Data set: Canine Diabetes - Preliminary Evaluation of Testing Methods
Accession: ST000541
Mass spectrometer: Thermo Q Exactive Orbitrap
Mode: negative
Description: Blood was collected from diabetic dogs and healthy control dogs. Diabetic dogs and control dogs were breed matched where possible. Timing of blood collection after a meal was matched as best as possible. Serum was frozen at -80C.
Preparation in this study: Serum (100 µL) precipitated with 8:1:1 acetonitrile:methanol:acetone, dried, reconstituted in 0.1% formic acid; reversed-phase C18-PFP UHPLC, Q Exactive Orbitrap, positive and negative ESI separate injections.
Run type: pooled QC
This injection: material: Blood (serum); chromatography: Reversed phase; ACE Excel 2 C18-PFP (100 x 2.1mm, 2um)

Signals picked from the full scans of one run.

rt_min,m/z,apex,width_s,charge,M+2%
0.68,224.039,9.6e4,2,-,-
0.68,276.052,9.4e4,2,-,-
0.68,331.096,9.4e4,2,-,-
0.68,122.991,8.9e4,3,-,-
0.68,138.997,8.7e4,4,-,-
0.68,375.998,8.1e4,2,-,-
0.68,349.051,7.3e4,2,-,-
0.68,329.145,6.8e4,2,-,-
0.68,188.000,6.0e4,2,-,-
0.68,328.065,5.6e4,1,-,-
0.68,119.015,5.4e4,4,-,-
0.68,365.025,4.6e4,1,-,-
0.68,218.995,4.1e4,2,-,-
0.68,391.971,4.0e4,1,-,-
0.68,341.028,3.9e4,2,-,-
0.68,328.982,3.8e4,1,-,-
0.68,274.036,3.6e4,1,-,-
0.68,247.020,3.4e4,2,-,-
0.69,208.063,2.3e5,1,-,-
0.69,279.994,2.3e5,2,-,-
0.69,277.131,1.4e5,1,-,-
0.69,299.086,1.1e5,1,-,-
0.69,126.021,1.1e5,2,-,-
0.69,323.072,1.0e5,2,-,-
0.69,127.015,8.4e4,5,-,-
0.69,155.048,6.3e4,1,-,-
0.69,293.106,6.0e4,1,-,-
0.69,160.070,5.6e4,2,-,-
0.69,313.011,5.1e4,2,-,-
0.69,347.070,4.9e4,1,-,-
0.69,236.065,4.8e4,1,-,-
0.69,288.079,4.6e4,1,-,-
0.69,222.050,4.4e4,2,-,-
0.69,345.119,3.9e4,1,-,-
0.69,99.008,3.9e4,2,-,-
0.69,207.062,3.7e4,1,-,-
0.69,226.067,3.6e4,2,-,-
0.69,329.080,3.3e4,1,-,-
0.69,188.995,3.3e4,1,-,-
0.69,306.114,1.2e5,1,-,-
0.69,243.041,1.0e5,2,-,-
0.69,317.063,1.0e5,2,-,-
0.69,93.995,9.4e4,3,-,-
0.69,269.108,9.2e4,2,-,-
0.69,148.983,9.1e4,2,-,-
0.69,295.055,7.1e4,2,-,-
0.69,146.020,6.3e4,2,-,-
0.69,240.927,6.1e4,2,-,-
0.69,354.178,5.6e4,1,-,-
0.69,264.081,5.5e4,1,-,-
0.69,276.968,5.4e4,2,-,-
0.69,280.048,5.0e4,1,-,-
0.69,339.045,4.8e4,1,-,-
0.69,370.868,4.8e4,2,-,-
0.69,344.954,4.3e4,2,-,-
0.69,335.019,4.1e4,1,-,-
0.69,295.968,3.9e4,2,-,-
0.69,292.941,3.8e4,2,-,-
0.69,284.939,3.8e4,1,-,-
0.69,122.008,3.7e4,1,-,-
0.69,204.957,3.6e4,2,-,-
0.69,211.985,3.3e4,2,-,-
0.69,96.969,2.4e5,1,-,-
0.69,148.955,2.2e5,3,-,-
0.69,290.136,1.8e5,1,-,-
0.69,190.052,1.6e5,1,-,-
0.69,89.009,1.6e5,2,-,-
0.69,218.963,1.6e5,2,-,-
0.69,316.014,9.1e4,1,-,-
0.69,228.078,7.8e4,2,-,-
0.69,402.929,7.1e4,2,-,-
0.69,234.042,6.5e4,1,-,-
0.69,242.066,5.1e4,1,-,-
0.69,248.089,5.0e4,1,-,-
0.69,340.930,5.0e4,2,-,-
0.69,258.039,4.6e4,1,-,-
0.69,329.127,4.5e4,1,-,-
0.69,226.019,4.4e4,1,-,-
0.69,278.930,3.7e4,1,-,-
0.69,356.905,3.7e4,1,-,-
0.69,158.979,3.6e4,2,-,-
0.69,324.963,3.5e4,2,-,-
0.69,173.957,3.4e4,1,-,-
0.69,296.022,3.4e4,1,-,-
0.69,178.958,3.4e4,2,-,-
0.70,184.044,2.3e5,1,-,-
0.70,277.113,2.1e5,1,-,-
0.70,114.020,1.8e5,2,-,-
0.70,353.095,1.5e5,2,1,-
0.70,191.995,1.4e5,1,-,-
0.70,256.955,1.2e5,2,-,-
0.70,89.024,1.0e5,34,-,-
0.70,206.026,9.3e4,1,-,-
0.70,241.092,8.5e4,2,-,-
0.70,400.897,7.6e4,2,-,-
0.70,131.083,6.6e4,2,-,-
0.70,275.089,6.1e4,2,-,-
0.70,297.972,6.1e4,2,-,-
0.70,99.020,5.5e4,2,-,-
0.70,102.019,4.8e4,2,-,-
